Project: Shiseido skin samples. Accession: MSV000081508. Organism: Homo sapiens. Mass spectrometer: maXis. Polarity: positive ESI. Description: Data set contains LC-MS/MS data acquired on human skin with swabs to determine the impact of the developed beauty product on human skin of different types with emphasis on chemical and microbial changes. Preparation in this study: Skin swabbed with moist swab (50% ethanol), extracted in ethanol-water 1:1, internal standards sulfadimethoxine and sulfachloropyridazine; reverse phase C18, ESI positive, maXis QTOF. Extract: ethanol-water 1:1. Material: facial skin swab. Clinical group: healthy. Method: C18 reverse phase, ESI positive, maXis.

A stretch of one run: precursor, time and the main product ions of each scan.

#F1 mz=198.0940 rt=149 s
major, >10%: 85.9489; 133.0794; 156.9721; 166.0841; 175.0555; 175.0895; 181.0359; 192.9817; 193.0679.

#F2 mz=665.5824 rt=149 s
major, >10%: 205.0864; 277.0918; 293.0984; 295.0460; 300.9244; 317.9731; 342.0431; 359.2348; 497.1430; 513.0946; 516.2026; 532.2206; 536.1354; 544.4174.

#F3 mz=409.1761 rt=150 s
major, >10%: 136.0777; 197.1296; 251.0682; 254.0483; 271.0597; 313.1871; 341.2367; 352.8694; 354.8567; 388.3629; 391.1957; 392.8628; 394.2064; 407.1921.

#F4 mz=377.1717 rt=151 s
major, >10%: 176.0897; 193.0127; 221.1384; 256.1082; 258.9316; 300.6766; 301.8945; 313.2062; 316.1885; 332.2132; 359.2409; 368.8930; 374.9169; 375.2448.

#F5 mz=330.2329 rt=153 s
major, >10%: 108.0461; 145.0723; 149.0607; 167.0827; 170.9926; 199.1434; 216.0857; 253.0685; 269.1372; 293.9467; 298.9467; 305.0852; 312.9028; 312.9294.

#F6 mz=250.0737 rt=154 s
major, >10%: 107.0507; 108.0512; 176.0320; 191.1061; 192.0457; 193.0608; 198.9321; 201.0153; 216.1355; 229.9084; 231.1212; 232.1255; 237.0215; 241.0736.

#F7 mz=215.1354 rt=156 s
major, >10%: 109.0995; 137.0949; 154.1203; 172.1320; 173.1383; 197.1259. minor, <10%: 91.0552; 105.0378; 146.0061; 155.1234; 157.1151; 161.9781; 174.9742; 198.1254.

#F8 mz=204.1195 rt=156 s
major, >10%: 132.1035; 158.1167; 204.1224. minor, <10%: 184.9665; 186.1106.

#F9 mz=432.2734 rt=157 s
major, >10%: 133.0850; 415.2530; 416.2593; 432.2783. minor, <10%: 89.0591; 177.1130; 327.2024; 417.2573.

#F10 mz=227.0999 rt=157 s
major, >10%: 150.1293; 151.1309; 161.0680; 174.9948; 182.0525; 189.0449; 205.0901; 207.9880; 209.0648; 209.1494; 210.1656; 210.9469.

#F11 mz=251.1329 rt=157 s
major, >10%: 191.1032; 192.1087; 234.9507; 251.1347. minor, <10%: 216.9426.

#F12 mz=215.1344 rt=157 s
major, >10%: 154.1231; 172.1334; 181.0990; 186.1536; 196.9135; 197.0124; 197.9905; 203.9989.

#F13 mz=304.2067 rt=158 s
major, >10%: 215.1270; 304.2104. minor, <10%: 142.9987; 190.1275; 209.0705; 211.0639; 214.1057; 216.1454; 224.0864; 227.0953; 258.0567; 258.9948; 292.9614; 302.2195.

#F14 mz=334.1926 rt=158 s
major, >10%: 86.0960; 157.0552; 160.1302; 160.2027; 161.1328; 181.0536; 181.0841; 184.0585; 247.1626; 261.0209; 261.1129; 307.0805; 312.1357; 316.1896.

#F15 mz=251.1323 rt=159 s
major, >10%: 91.0525; 168.0923; 191.1026; 198.9295; 210.9477; 216.9404; 222.0829; 234.9526; 247.9272. minor, <10%: 112.0380; 230.0934; 248.0794.

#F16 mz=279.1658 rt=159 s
major, >10%: 86.0962; 120.0804; 279.1685. minor, <10%: 121.0839; 122.0956; 166.0788; 213.9672; 214.9189; 233.1642; 237.0704; 249.0659; 250.0683; 251.0769; 261.9113.

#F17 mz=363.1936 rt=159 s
major, >10%: 122.0822; 246.1442; 249.1186; 275.1070; 285.1676; 287.9056; 296.9970; 305.0681; 325.0573; 332.3983; 356.9185; 360.6822; 361.1382; 361.1757.

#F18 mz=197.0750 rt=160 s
major, >10%: 131.9726; 140.0430; 148.0634; 150.9384; 157.0866; 170.9648; 174.9760; 178.9764; 179.0882; 179.9916; 197.0763. minor, <10%: 114.9672.

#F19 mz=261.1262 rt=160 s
major, >10%: 237.0618; 261.1283. minor, <10%: 115.0063; 129.0506; 175.0037; 189.0396; 230.9134; 231.0259; 244.2349; 259.1182.

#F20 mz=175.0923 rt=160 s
major, >10%: 83.0847; 111.0827; 120.9521; 129.0937; 156.9595; 156.9795.

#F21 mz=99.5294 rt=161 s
major, >10%: 80.9903.

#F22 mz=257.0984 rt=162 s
major, >10%: 133.0854; 138.0298; 156.0426; 160.0418; 184.0281; 204.0300; 219.0504; 232.7881; 234.0375; 234.9464; 235.9427; 239.1622; 241.1515; 257.1012.

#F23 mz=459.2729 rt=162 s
major, >10%: 89.0591; 133.0851; 177.1124; 221.1359; 459.2790. minor, <10%: 131.0701; 134.0885; 175.0961; 265.1630; 283.1781; 327.1987; 353.2149; 371.2219; 415.2521.

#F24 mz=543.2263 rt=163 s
major, >10%: 89.0571; 245.0919; 254.1108; 385.4750; 409.1754; 428.8442; 441.4865; 466.9794; 478.8616; 497.2228; 498.2271; 507.5168; 508.0027; 541.3270.

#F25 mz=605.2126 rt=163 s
major, >10%: 605.2204. minor, <10%: 249.1182; 250.1151; 259.9942; 260.1403; 356.4403; 423.0514; 498.3158; 508.9669; 538.1698; 556.5273; 576.0281; 602.2151; 602.7140.

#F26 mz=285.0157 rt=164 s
major, >10%: 108.0417; 156.0100. minor, <10%: 92.0475; 157.0091; 157.0826; 158.0045; 174.0693; 189.0749; 196.0865; 206.0306; 219.0384; 241.0525; 243.9930; 252.9040.

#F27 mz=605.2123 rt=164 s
major, >10%: 133.0824; 292.8957; 364.3295; 423.9266; 438.3612; 439.0405; 446.8231; 453.7982; 470.8048; 473.1325; 483.1475; 513.0428; 519.2953; 558.8739.

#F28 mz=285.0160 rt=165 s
major, >10%: 108.0460; 156.0108; 285.0189. minor, <10%: 80.0491; 92.0505; 157.0147; 158.0389; 202.1046; 219.0799; 221.0400; 240.1047; 264.0880; 269.9169; 283.1691.

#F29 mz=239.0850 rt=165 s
major, >10%: 133.0872; 239.0885. minor, <10%: 87.0435; 184.9848; 195.1321; 196.9129; 208.7731; 210.0452; 214.9730; 220.0596; 221.1238.

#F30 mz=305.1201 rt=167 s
major, >10%: 154.0830; 193.0578; 207.0526; 233.0712; 251.0795; 255.1464; 261.9223; 265.0769; 277.1040; 278.1080; 282.1229; 287.0345; 295.1979; 305.1196.

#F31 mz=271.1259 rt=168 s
major, >10%: 249.1184; 271.1294. minor, <10%: 153.0588; 183.0794; 189.0450; 192.1035; 207.0538; 207.1328; 218.1009; 233.0684; 234.9496; 251.0810; 252.0887; 252.9615.

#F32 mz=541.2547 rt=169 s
major, >10%: 115.9622; 129.0971; 277.9390; 324.9479; 340.9247; 403.8939; 428.8703; 432.8159; 452.2038; 454.5125; 528.0071; 538.2526; 539.1969; 539.2650.

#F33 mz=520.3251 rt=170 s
major, >10%: 137.1014; 157.0800; 244.0942; 244.1834; 294.1436; 320.3857; 340.9398; 367.8091; 395.9024; 413.8840; 451.2316; 499.4858; 507.4973; 507.9977.

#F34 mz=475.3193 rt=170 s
major, >10%: 211.0662; 328.9333; 392.8071; 425.1633; 452.7007; 472.2600; 475.3189. minor, <10%: 89.0563; 232.1050; 319.0665; 345.6506; 429.2750; 440.9032; 462.1057.

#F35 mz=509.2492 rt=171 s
major, >10%: 241.9531; 322.1425; 342.8617; 358.0014; 375.0054; 447.8610; 449.2109; 452.2106; 464.8964; 492.3037; 498.4861; 499.0024; 507.3126; 507.4970.

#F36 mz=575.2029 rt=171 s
major, >10%: 572.3206; 573.3233; 575.2079. minor, <10%: 183.1466; 298.0726; 319.9229; 362.3969; 397.3530; 404.0929; 430.8071; 506.2007; 508.5439; 547.3196; 571.3080.

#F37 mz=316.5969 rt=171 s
major, >10%: 130.0841; 150.0632; 159.0925; 195.0175; 219.1012; 232.1060; 249.1146; 275.0834; 278.0939; 301.1562; 305.0983; 305.7400; 310.1084; 314.1139.

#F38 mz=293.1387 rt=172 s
major, >10%: 271.1270; 293.1416. minor, <10%: 89.0615; 177.1116; 183.0767; 188.1041; 189.0470; 207.0537; 218.0957; 233.0690; 249.1171; 251.0821; 262.1394; 277.0898.

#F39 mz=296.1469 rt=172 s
major, >10%: 294.1458; 296.1498. minor, <10%: 90.0610; 144.0735; 189.0457; 203.0562; 232.0272; 233.0697; 235.0726; 237.0577; 251.0812; 253.0745; 254.0659; 279.0891.

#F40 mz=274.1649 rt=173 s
major, >10%: 133.0877; 151.0358; 167.1089; 174.9788; 177.1129; 188.8610; 221.1336; 231.8908; 255.0473; 256.8989; 265.9141.

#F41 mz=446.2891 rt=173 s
major, >10%: 137.0657; 160.0486; 167.0582; 212.0419; 265.1840; 288.8453; 327.1078; 336.0362; 370.0578; 389.9089; 390.4673; 403.2532; 406.8901; 444.1648.

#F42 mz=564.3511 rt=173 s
major, >10%: 89.0615; 133.0883; 177.1150; 265.1653; 283.1734; 547.3351; 548.3480; 564.3581. minor, <10%: 117.0940; 189.0408; 205.0521; 229.8824; 429.1221; 535.0168.

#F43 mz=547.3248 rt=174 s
major, >10%: 89.0608; 99.0427; 129.0985; 133.0847; 177.1095; 265.1340; 282.9155; 303.0957; 324.0765; 327.2077; 349.1829; 393.0912; 516.9837; 547.3290.

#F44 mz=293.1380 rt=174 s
major, >10%: 89.0581; 122.0819; 139.0536; 151.0374; 157.0832; 188.1018; 205.0473; 208.1056; 221.0367; 223.9270; 251.0747; 271.1424; 279.9552; 291.1545.

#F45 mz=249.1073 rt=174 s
major, >10%: 129.0696; 143.0867; 178.9391; 189.0960; 204.0740; 231.1439; 249.1090.

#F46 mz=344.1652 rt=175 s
major, >10%: 254.1370; 255.1420; 326.1579; 344.1688. minor, <10%: 95.1025; 99.9819; 114.0643; 115.0376; 123.0803; 191.0848; 242.0340; 254.1861; 258.1071; 327.2095.

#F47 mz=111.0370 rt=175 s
major, >10%: 90.5242; 97.0264; 99.5304; 108.5332. minor, <10%: 86.9992; 107.3126.

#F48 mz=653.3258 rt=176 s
major, >10%: 120.0793; 181.0444; 211.1454; 295.1136; 308.1742; 339.4086; 411.0043; 502.8044; 510.9518; 519.2978; 523.8233; 547.2225; 560.3698; 631.4635.

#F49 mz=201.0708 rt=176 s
major, >10%: 154.0746; 182.9740; 201.0741. minor, <10%: 107.0457; 167.1089; 184.1314; 185.1115; 190.9591.

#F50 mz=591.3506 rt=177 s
major, >10%: 89.0574; 133.0853; 177.1116; 591.3583. minor, <10%: 134.0929; 175.0957; 221.1367; 239.1465; 265.1692; 283.1760; 327.1971; 353.2170; 371.2307; 415.2531.

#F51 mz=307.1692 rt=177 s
major, >10%: 89.0603; 90.0641; 133.0860; 144.0754; 175.0944; 177.1110; 179.0197; 183.1368; 188.1015; 209.0694; 221.1397; 226.9597; 283.1718; 305.1520.

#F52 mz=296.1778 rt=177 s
major, >10%: 89.0606; 90.0623; 115.0755; 133.0844; 159.0651; 177.1118; 199.1211; 239.1466; 246.9856; 251.9093; 265.1313; 277.9514; 283.1733; 287.1077.

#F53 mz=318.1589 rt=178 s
major, >10%: 153.0592; 167.0716; 185.1198; 188.9174; 191.0416; 229.1431; 230.1398; 237.0557; 241.9439; 250.9385; 260.9123; 301.0772; 308.1349; 315.7431.

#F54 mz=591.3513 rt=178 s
major, >10%: 89.0539; 133.0863; 177.1084; 178.1198; 211.0997; 221.1357; 265.1591; 309.1880; 327.2005; 445.9020; 465.4199; 474.5495; 547.3300; 591.3576.

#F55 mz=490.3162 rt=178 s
major, >10%: 103.0741; 133.0846; 177.1138; 463.5544; 473.2943; 474.2934; 490.3220. minor, <10%: 89.0595; 171.0733; 179.1247; 213.1566; 337.1053; 353.2136; 420.8115.

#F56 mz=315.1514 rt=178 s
major, >10%: 146.1031; 157.0806; 177.1096; 183.0783; 196.0861; 202.1323; 219.1037; 228.1276; 239.0241; 241.1482; 263.1075; 271.1265; 293.1429; 315.1537.

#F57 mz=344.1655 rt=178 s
major, >10%: 95.0850; 254.1407; 255.1401; 344.1636. minor, <10%: 118.0908; 163.0764; 181.0401; 200.0343; 207.0280; 235.1494; 298.1667; 304.9275; 324.1850; 326.1630.

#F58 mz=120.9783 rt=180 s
major, >10%: 84.9599; 102.9673; 104.0109.

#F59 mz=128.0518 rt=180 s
major, >10%: 109.5043; 115.0085.

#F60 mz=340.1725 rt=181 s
major, >10%: 101.0583; 113.0132; 133.0849; 147.0992; 221.0440; 234.0676; 245.1308; 278.1013; 283.1859; 298.0682; 314.0647; 337.1674; 337.6629; 338.1712.

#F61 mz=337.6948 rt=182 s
major, >10%: 89.0608; 154.0609; 181.0458; 189.0541; 218.0975; 245.1352; 254.1449; 284.1404; 293.1404; 299.8981; 315.1625; 315.3927; 320.9037; 321.1159.

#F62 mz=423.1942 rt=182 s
major, >10%: 163.0720; 167.0708; 181.0428; 193.0884; 216.0706; 233.1156; 235.1135; 272.0684; 301.8721; 323.1277; 355.1568; 378.9126; 385.2119; 387.1989.

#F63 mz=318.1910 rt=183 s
major, >10%: 133.0845; 159.0607; 168.0325; 183.0310; 188.0950; 216.0826; 228.1640; 232.9310; 234.0934; 239.1464; 276.0885; 289.1649; 291.8970; 297.1011.

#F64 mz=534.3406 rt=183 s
major, >10%: 103.0746; 517.3222; 518.3349; 534.3457. minor, <10%: 117.0957; 131.0702; 171.0147; 233.1408; 271.9228; 328.2166; 373.9962; 402.9580; 467.8660; 508.9711.

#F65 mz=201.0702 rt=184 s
major, >10%: 157.0592; 201.0712. minor, <10%: 85.0994; 112.9862; 125.1062; 159.9802; 176.9794; 177.9829; 178.9705; 184.9998; 194.9888.

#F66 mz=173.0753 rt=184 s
major, >10%: 84.9624; 98.9749; 133.9778; 155.0927; 156.9682; 163.9616; 173.0777.

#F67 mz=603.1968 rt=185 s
major, >10%: 263.0681; 265.1135; 267.1108; 327.1680; 363.1817; 415.1693; 441.1467; 442.1577; 450.4434; 454.2469; 493.0018; 530.1280; 558.2700; 601.2789.

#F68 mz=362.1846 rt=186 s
major, >10%: 189.0378; 245.0684; 246.0745; 263.0894; 341.0560; 360.1740; 362.1848. minor, <10%: 181.0550; 202.0380; 227.0606; 248.1016; 264.0842; 265.0933; 272.1180.

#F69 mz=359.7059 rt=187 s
major, >10%: 133.0858; 199.2106; 209.0495; 227.0839; 227.1737; 245.0690; 263.0770; 267.0891; 271.9301; 281.0933; 305.1006; 312.1203; 331.2173; 351.6999.

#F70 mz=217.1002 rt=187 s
major, >10%: 217.1025. minor, <10%: 136.0474; 140.0391; 155.9988; 157.0187; 157.0894; 171.0329; 180.0350; 195.0500; 207.0538; 209.0536.

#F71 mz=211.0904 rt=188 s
major, >10%: 110.1054; 192.9538; 193.0551; 195.1205; 211.0923. minor, <10%: 152.0431; 164.9626; 170.9641; 201.0942.

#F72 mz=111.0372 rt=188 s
major, >10%: 82.0225; 88.0238; 91.0264; 99.0156.

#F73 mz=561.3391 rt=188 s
major, >10%: 133.0835; 147.0983; 184.0735; 245.0495; 321.1143; 388.8851; 407.0518; 427.3039; 456.9636; 489.8655; 505.8517; 518.7763; 519.0425; 532.8049.

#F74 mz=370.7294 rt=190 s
major, >10%: 87.0465; 89.0588; 131.0726; 133.0842; 144.0792; 177.1108; 193.1567; 199.1241; 212.0851; 221.1399; 320.8774; 327.1943; 362.2242; 362.7165.

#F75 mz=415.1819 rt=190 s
major, >10%: 172.1761; 189.0409; 233.0668; 321.2219; 327.1207; 327.3184; 370.1704; 381.1951; 384.1997; 392.1874; 392.6935; 393.1933; 402.0187; 415.1778.

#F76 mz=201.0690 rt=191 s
major, >10%: 141.9558; 182.9837; 184.9604.

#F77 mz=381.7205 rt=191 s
major, >10%: 87.0452; 89.0624; 102.0723; 133.0871; 155.0974; 177.1098; 243.1633; 290.9048; 292.9053; 320.8734; 321.2074; 338.9999; 364.0933; 373.2209.

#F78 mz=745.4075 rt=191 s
major, >10%: 159.0624; 248.0639; 283.1378; 356.1820; 468.8540; 526.8055; 545.7462; 600.7243; 604.8299; 671.3815; 711.2593; 727.2560; 734.9349; 743.2734.

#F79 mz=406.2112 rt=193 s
major, >10%: 406.2163. minor, <10%: 133.0849; 175.0933; 177.1165; 221.1387; 223.0466; 232.1217; 288.1955; 372.8740; 388.8861; 389.2480; 395.7312; 403.7064; 404.2140.

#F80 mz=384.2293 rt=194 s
major, >10%: 89.0600; 133.0818; 183.0970; 196.0667; 205.1306; 241.1508; 269.9187; 270.9019; 283.1779; 320.8788; 327.1960; 329.0015; 351.1420; 368.8733.

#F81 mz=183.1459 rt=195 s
major, >10%: 156.1380; 157.1376; 159.9684; 183.1473. minor, <10%: 95.0163; 100.0750; 112.9537; 126.0431; 141.9651; 143.9937; 156.1173; 161.1003; 162.0079; 177.9827.

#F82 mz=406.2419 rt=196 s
major, >10%: 89.0602; 133.0844; 134.0890; 177.1100; 199.1236; 221.1369; 327.2030; 368.9004. minor, <10%: 103.0589; 118.0927; 175.0918; 223.1503; 233.9323; 243.1617.

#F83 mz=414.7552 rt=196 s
major, >10%: 89.0577; 107.0694; 132.0696; 133.0858; 177.1109; 195.1191; 221.1364; 232.1282; 233.0822; 283.1718; 310.0929; 327.2006; 332.0166; 406.2414.

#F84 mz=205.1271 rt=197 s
major, >10%: 196.1292; 205.1287. minor, <10%: 91.1004; 124.9724; 188.0251; 189.9651.

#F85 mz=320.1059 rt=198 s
major, >10%: 151.1026; 181.0622; 276.1212; 277.1180. minor, <10%: 133.0856; 172.1128; 212.9148; 228.1173; 240.9800; 241.9389; 253.1089; 262.0742; 278.0626; 280.1405.

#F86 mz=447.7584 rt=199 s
major, >10%: 89.0597; 133.0858; 144.0773; 166.0873; 177.1125; 178.1136; 188.1006; 210.1161; 232.1279; 239.1459; 254.1425; 283.1742; 439.2531; 439.7503.

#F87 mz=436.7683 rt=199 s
major, >10%: 89.0604; 133.0845; 134.0885; 166.0913; 177.1116; 188.1021; 195.1202; 199.1234; 210.1140; 221.1424; 232.1309; 283.1722. minor, <10%: 265.1617; 328.2063.

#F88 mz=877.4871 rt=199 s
major, >10%: 877.4940. minor, <10%: 177.1118; 273.9384; 290.0756; 378.0918; 506.9661; 534.1577; 594.4290; 638.7337; 642.7579; 769.7355; 802.3577; 873.5502; 875.6605.

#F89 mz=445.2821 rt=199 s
major, >10%: 89.0593; 133.0873; 177.1110; 210.1131; 221.1356; 232.1252; 254.1499; 271.9335; 409.3414; 425.2171; 428.2652; 436.7758; 439.2447; 439.7613.

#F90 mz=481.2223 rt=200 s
major, >10%: 157.0844; 215.0608; 233.0679; 251.0790; 265.8810; 277.0946; 321.1219; 348.1657; 363.2286; 370.1823; 428.8456; 436.2179; 447.7246; 458.2243.

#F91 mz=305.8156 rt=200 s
major, >10%: 111.1121; 145.0154; 174.0699; 181.0354; 189.0461; 218.1000; 245.0841; 251.0813; 251.1955; 267.0848; 277.0905; 287.0567; 304.1402; 305.8165.
